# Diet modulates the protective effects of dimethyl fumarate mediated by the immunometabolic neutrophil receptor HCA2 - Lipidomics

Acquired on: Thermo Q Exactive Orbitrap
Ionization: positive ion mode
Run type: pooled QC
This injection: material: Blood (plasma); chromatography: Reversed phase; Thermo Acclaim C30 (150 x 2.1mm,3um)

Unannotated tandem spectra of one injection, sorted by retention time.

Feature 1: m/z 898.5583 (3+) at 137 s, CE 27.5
data <- data.frame(Mz = c(185.7251, 191.3580, 297.4358, 307.2637, 309.2813, 349.8999, 723.4680, 734.2931, 761.8439, 951.3383, 1113.7843),
  intensity = c(29, 35, 40, 61, 100, 40, 52, 66, 49, 59, 64))

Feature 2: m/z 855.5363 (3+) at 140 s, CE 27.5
data <- data.frame(Mz = c(177.1123, 182.6095, 216.2481, 241.4832, 278.9477, 281.2475, 283.1773, 298.5905, 307.2650, 309.2799, 310.2821, 1476.0160, 2410.9492),
  intensity = c(68, 13, 14, 15, 19, 43, 26, 16, 51, 100, 20, 26, 25))

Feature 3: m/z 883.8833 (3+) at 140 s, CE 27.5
data <- data.frame(Mz = c(307.2649, 366.7415, 436.3294, 457.2376, 533.7603, 655.5570, 800.1998, 966.9236, 1043.3517, 1492.7760),
  intensity = c(100, 46, 48, 64, 49, 47, 59, 52, 60, 63))

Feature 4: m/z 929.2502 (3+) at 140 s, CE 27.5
data <- data.frame(Mz = c(306.0919, 309.2791, 310.2823, 429.6302, 867.7302, 986.7526, 1074.9967, 1422.0587, 1466.3079, 1729.3545, 1990.9417, 2012.4307),
  intensity = c(37, 100, 50, 38, 44, 50, 54, 47, 49, 58, 54, 70))

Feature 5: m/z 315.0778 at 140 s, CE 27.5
data <- data.frame(Mz = c(58.0766, 62.0532, 91.9521, 182.0430, 257.0751, 276.1118, 315.0806),
  intensity = c(2, 2, 3, 10, 5, 2, 100))

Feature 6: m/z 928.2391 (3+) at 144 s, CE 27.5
data <- data.frame(Mz = c(239.1503, 291.6772, 307.2635, 309.2796, 327.2021, 358.2818, 427.8501, 462.6503, 463.2515, 496.6425, 509.2307, 749.1811, 908.6872, 1219.6262, 1863.4945),
  intensity = c(29, 28, 100, 56, 28, 30, 34, 27, 33, 33, 32, 33, 31, 34, 36))

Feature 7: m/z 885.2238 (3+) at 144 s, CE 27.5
data <- data.frame(Mz = c(184.0748, 265.9939, 266.3967, 281.2495, 281.8423, 283.1769, 307.2657, 309.2799, 310.2821, 320.5544, 371.2288, 518.3211, 531.3150, 609.6136, 869.8864, 1501.1593, 2316.3855, 2559.0273),
  intensity = c(22, 14, 13, 17, 14, 15, 32, 100, 20, 14, 23, 22, 16, 16, 17, 18, 22, 23))

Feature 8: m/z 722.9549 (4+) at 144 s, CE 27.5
data <- data.frame(Mz = c(199.0976, 221.1404, 222.1747, 232.3824, 249.2959, 255.6537, 265.6755, 278.1021, 281.2480, 305.7613, 307.2645, 309.2796, 498.2921, 603.8658, 2037.9116, 2859.8435),
  intensity = c(27, 29, 28, 28, 27, 26, 24, 29, 56, 27, 40, 100, 43, 35, 43, 51))

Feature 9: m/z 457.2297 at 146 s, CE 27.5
data <- data.frame(Mz = c(91.9489, 146.9823, 252.7387, 311.2588, 457.2339),
  intensity = c(14, 78, 7, 35, 100))

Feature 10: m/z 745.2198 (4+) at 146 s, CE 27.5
data <- data.frame(Mz = c(246.8885, 283.2607, 301.3916, 307.2636, 309.2804, 310.2837, 500.6475, 502.3509, 713.6917, 735.4827, 2134.5193),
  intensity = c(25, 28, 23, 62, 100, 38, 27, 26, 33, 32, 41))

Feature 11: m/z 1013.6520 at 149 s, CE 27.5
data <- data.frame(Mz = c(86.0966, 91.9494, 104.1073, 184.0740, 476.3156, 494.3256, 502.3291, 520.3416),
  intensity = c(3, 1, 21, 100, 4, 15, 1, 5))

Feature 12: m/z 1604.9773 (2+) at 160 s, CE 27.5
data <- data.frame(Mz = c(483.2498, 507.2501, 535.4849, 542.3230, 550.1855, 566.3243, 576.8244, 1061.6609, 1085.6516, 1658.8593, 2009.9276),
  intensity = c(81, 46, 3, 100, 3, 46, 4, 4, 6, 4, 4))
